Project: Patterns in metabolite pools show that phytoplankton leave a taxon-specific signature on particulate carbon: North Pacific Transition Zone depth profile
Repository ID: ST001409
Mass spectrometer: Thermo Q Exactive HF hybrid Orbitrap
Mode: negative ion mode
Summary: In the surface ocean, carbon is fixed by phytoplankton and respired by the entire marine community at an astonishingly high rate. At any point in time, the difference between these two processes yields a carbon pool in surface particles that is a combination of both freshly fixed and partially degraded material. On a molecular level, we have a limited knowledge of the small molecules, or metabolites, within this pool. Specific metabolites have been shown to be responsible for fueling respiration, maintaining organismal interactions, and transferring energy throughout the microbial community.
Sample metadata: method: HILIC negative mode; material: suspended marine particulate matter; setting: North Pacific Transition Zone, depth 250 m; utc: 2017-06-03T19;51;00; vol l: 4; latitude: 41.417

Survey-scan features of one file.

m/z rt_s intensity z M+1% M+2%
60.974 58 2.1e5 - - -
120.056 58 1.8e5 - - -
124.051 58 1.5e5 - - -
184.007 58 1.4e5 - - -
256.086 59 1.8e5 - - -
80.916 60 1.4e5 - - -
560.877 60 1.4e5 - - -
61.036 61 3.2e5 - - -
129.055 61 1.7e5 - - -
76.969 62 1.5e5 - - -
284.268 63 1.7e5 - - -
117.091 63 1.5e5 - - -
81.045 63 1.5e5 - - -
213.073 63 1.4e5 - - -
61.009 64 1.8e5 - - -
72.992 65 1.5e5 - - -
95.979 66 1.4e5 - - -
61.027 67 3.9e5 - - -
158.008 67 1.5e5 - - -
355.099 67 1.4e5 - - -
138.019 68 1.4e5 - - -
249.970 68 1.3e5 - - -
60.870 70 4.5e5 - - -
112.985 72 1.1e5 - - -
227.593 74 2.2e5 - - -
60.975 74 2.0e5 - - -
61.010 74 2.0e5 - - -
117.018 74 1.5e5 - - -
346.873 74 1.4e5 - - -
293.177 74 1.2e5 - - -
79.956 74 1.1e5 - - -
61.004 75 2.4e5 - - -
171.066 78 1.1e5 - - -
226.054 79 1.1e5 - - -
114.019 79 1.0e5 - - -
338.910 80 1.4e5 - - -
110.024 82 8.9e4 - - -
130.930 82 1.6e5 - - -
205.867 83 3.0e5 - - -
80.011 83 1.9e5 - - -
102.055 84 1.3e5 - - -
560.877 86 1.7e5 - - -
158.911 87 2.0e5 - - -
99.925 87 1.1e5 - - -
80.916 88 1.6e5 - - -
61.036 89 2.8e5 - - -
92.024 90 3.9e5 - - -
124.051 91 2.7e5 - - -
86.024 91 2.6e5 - - -
82.029 91 2.4e5 - - -
123.055 91 2.2e5 - - -
81.045 91 2.1e5 - - -
144.964 93 1.9e5 - - -
61.027 93 3.9e5 - - -
227.587 93 2.4e5 - - -
338.239 95 3.5e5 - - -
322.244 95 2.3e5 - - -
426.839 96 2.9e5 - - -
336.224 96 1.5e5 - - -
352.218 96 1.3e5 - - -
293.177 97 3.3e5 - - -
289.145 97 2.0e5 - - -
143.034 97 1.9e5 - - -
199.170 98 3.8e5 - - -
354.234 99 3.3e5 - - -
117.018 99 1.5e5 - - -
247.134 100 3.6e5 - - -
143.071 100 1.3e5 - - -
129.091 100 1.3e5 - - -
112.985 100 1.3e5 - - -
61.027 101 3.4e5 - - -
60.974 101 2.0e5 - - -
61.009 101 2.0e5 - - -
118.992 101 1.5e5 - - -
249.970 101 1.3e5 - - -
101.035 102 2.3e5 - - -
91.039 102 9.7e4 - - -
263.129 103 2.3e5 - - -
346.872 103 1.5e5 - - -
79.956 103 1.2e5 - - -
382.265 103 3.2e5 - - -
60.957 103 3.0e5 - - -
60.978 103 1.7e5 - - -
117.928 103 1.3e5 - - -
226.054 104 1.5e5 - - -
109.040 105 4.0e5 - - -
221.118 105 2.4e5 - - -
81.045 105 2.3e5 - - -
82.029 105 1.4e5 - - -
173.118 106 2.0e5 - - -
134.035 106 1.2e5 - - -
98.966 106 1.2e5 - - -
61.027 107 3.9e5 - - -
95.979 107 1.4e5 - - -
177.092 109 2.7e5 - - -
214.833 109 2.5e5 - - -
212.835 109 1.9e5 - - -
207.103 111 3.5e5 - - -
102.055 111 2.0e5 - - -
60.974 111 1.8e5 - - -
160.911 111 1.7e5 - - -
256.086 111 1.5e5 - - -
238.128 112 1.1e5 - - -
91.029 113 1.7e5 - - -
151.039 113 1.3e5 - - -
107.933 114 1.2e5 - - -
80.011 115 1.8e5 - - -
249.970 115 1.3e5 - - -
163.076 116 2.3e5 - - -
203.869 117 3.9e5 - - -
61.027 117 3.6e5 - - -
227.581 117 2.3e5 - - -
60.948 118 4.2e5 - - -
61.036 118 3.1e5 - - -
61.037 118 1.7e5 - - -
76.969 119 1.8e5 - - -
60.974 119 1.8e5 - - -
91.039 121 1.0e5 - - -
82.029 122 2.0e5 - - -
207.012 122 1.9e5 - - -
112.985 123 2.8e5 - - -
171.102 123 2.0e5 - - -
242.176 123 1.8e5 - - -
123.055 123 1.5e5 - - -
92.024 123 1.4e5 - - -
145.051 124 2.4e5 - - -
124.051 124 1.4e5 - - -
167.053 124 1.4e5 - - -
61.003 125 2.2e5 - - -
227.582 126 2.4e5 - - -
118.903 127 1.4e5 - - -
199.170 127 1.2e5 - - -
116.906 128 1.7e5 - - -
383.097 129 2.8e5 - - -
95.979 130 1.1e5 - - -
138.019 131 2.1e5 - - -
154.087 131 1.8e5 - - -
212.835 131 1.5e5 - - -
250.037 131 1.2e5 - - -
181.087 132 2.5e5 - - -
137.024 132 1.9e5 - - -
80.916 132 1.1e5 - - -
60.974 134 1.9e5 - - -
60.980 134 1.9e5 - - -
81.045 134 1.4e5 - - -
149.000 134 1.2e5 - - -
80.011 135 1.2e5 - - -
104.042 135 9.2e4 - - -
93.000 135 3.8e5 - - -
92.021 135 2.6e5 - - -
101.034 135 2.1e5 - - -
89.023 135 1.9e5 - - -
64.000 135 1.5e5 - - -
183.102 135 1.3e5 - - -
60.957 136 2.9e5 - - -
61.036 136 2.6e5 - - -
247.081 136 2.2e5 - - -
99.044 136 1.5e5 - - -
107.049 136 1.5e5 - - -
117.091 136 1.1e5 - - -
131.071 137 4.1e5 - - -
157.086 137 2.1e5 - - -
171.066 137 1.6e5 - - -
157.050 138 2.5e5 - - -
169.086 138 1.1e5 - - -
227.579 139 2.1e5 - - -
226.054 139 1.7e5 - - -
226.109 139 1.5e5 - - -
101.035 140 2.5e5 - - -
157.015 140 1.9e5 - - -
61.010 141 1.6e5 - - -
79.956 141 1.5e5 - - -
112.985 141 1.3e5 - - -
139.006 141 1.3e5 - - -
169.098 142 2.8e5 - - -
74.993 142 2.1e5 - - -
213.073 144 1.4e5 - - -
421.169 144 1.0e5 - - -
302.036 144 9.4e4 - - -
132.056 144 2.9e5 - - -
82.029 144 2.9e5 - - -
91.029 144 2.6e5 - - -
209.045 144 2.1e5 - - -
92.024 144 1.8e5 - - -
100.039 144 1.8e5 - - -
215.074 144 1.1e5 - - -
72.992 145 1.5e5 - - -
562.875 146 1.0e5 - - -
170.996 147 3.8e5 - - -
355.099 147 1.3e5 - - -
61.027 148 3.7e5 - - -
346.873 149 1.7e5 - - -
164.035 153 1.0e5 - - -
76.969 154 1.4e5 - - -
154.087 154 1.1e5 - - -
226.054 154 1.2e5 - - -
98.966 154 1.2e5 - - -
173.045 154 1.1e5 - - -
81.045 154 9.6e4 - - -
256.086 155 1.9e5 - - -
